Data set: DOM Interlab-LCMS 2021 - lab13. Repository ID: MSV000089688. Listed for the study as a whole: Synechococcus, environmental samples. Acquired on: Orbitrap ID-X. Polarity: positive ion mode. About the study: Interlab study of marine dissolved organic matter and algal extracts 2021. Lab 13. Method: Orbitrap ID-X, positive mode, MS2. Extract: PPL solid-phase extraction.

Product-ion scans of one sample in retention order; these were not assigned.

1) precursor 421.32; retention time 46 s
mass_to_charge = [217.14, 91.07, 81.03, 227.18, 159.12, 363.39, 165.08, 307.22];
height = [100, 93, 78, 63, 42, 7, 4, 4];

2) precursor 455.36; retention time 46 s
mass_to_charge = [91.07, 273.22, 205.16, 319.25, 251.18, 165.08, 414.68, 320.26, 279.18, 274.22];
height = [100, 50, 50, 25, 8, 8, 7, 7, 7, 6];

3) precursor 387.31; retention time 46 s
mass_to_charge = [91.07, 205.16, 165.08, 319.25, 387.62, 279.18, 81.03, 267.31, 320.26, 251.18];
height = [100, 62, 37, 34, 24, 19, 15, 12, 11, 8];

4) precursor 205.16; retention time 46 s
mass_to_charge = [91.07, 146.17, 118.15, 128.15, 187.29, 125.19, 205.32, 100.12, 159.22, 187.24];
height = [100, 81, 31, 24, 23, 18, 15, 10, 10, 8];

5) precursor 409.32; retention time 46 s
mass_to_charge = [91.07, 273.22, 159.12, 205.16, 165.08, 227.18, 81.03, 363.38, 381.41, 83.03];
height = [100, 40, 30, 26, 21, 19, 9, 8, 7, 6];

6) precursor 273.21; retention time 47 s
mass_to_charge = [91.07, 273.44, 165.08, 205.16, 81.03, 209.16, 146.17, 173.54];
height = [100, 26, 18, 12, 7, 5, 4, 4];

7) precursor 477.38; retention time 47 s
mass_to_charge = [165.08, 81.03, 223.10, 97.02, 225.10, 283.12, 83.03, 291.16, 91.07, 233.14];
height = [100, 70, 63, 34, 30, 29, 24, 24, 23, 21];

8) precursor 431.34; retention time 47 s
mass_to_charge = [81.03, 363.39, 83.03, 197.06, 257.08, 199.06, 255.08, 139.04];
height = [100, 40, 20, 20, 18, 16, 15, 10];

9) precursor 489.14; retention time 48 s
mass_to_charge = [81.03, 363.39, 257.08, 255.08, 197.06, 199.06, 173.54, 83.03, 139.04, 165.08];
height = [100, 88, 51, 45, 34, 23, 21, 20, 19, 18];

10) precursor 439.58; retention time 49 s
mass_to_charge = [439.58, 277.36, 379.50, 165.08, 81.03, 223.10, 363.38, 380.50, 379.38, 83.03];
height = [100, 15, 8, 2, 2, 1, 1, 1, 1, 1];

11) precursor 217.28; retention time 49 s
mass_to_charge = [217.28, 217.33, 81.03, 217.32, 199.17, 55.11, 83.03, 97.20, 125.06, 121.22];
height = [100, 20, 16, 15, 12, 6, 6, 6, 5, 5];

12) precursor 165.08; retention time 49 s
mass_to_charge = [165.08, 165.23, 165.27, 101.13, 63.04, 61.09, 165.25, 137.23, 100.12, 119.20];
height = [100, 24, 13, 12, 10, 8, 7, 7, 6, 6];
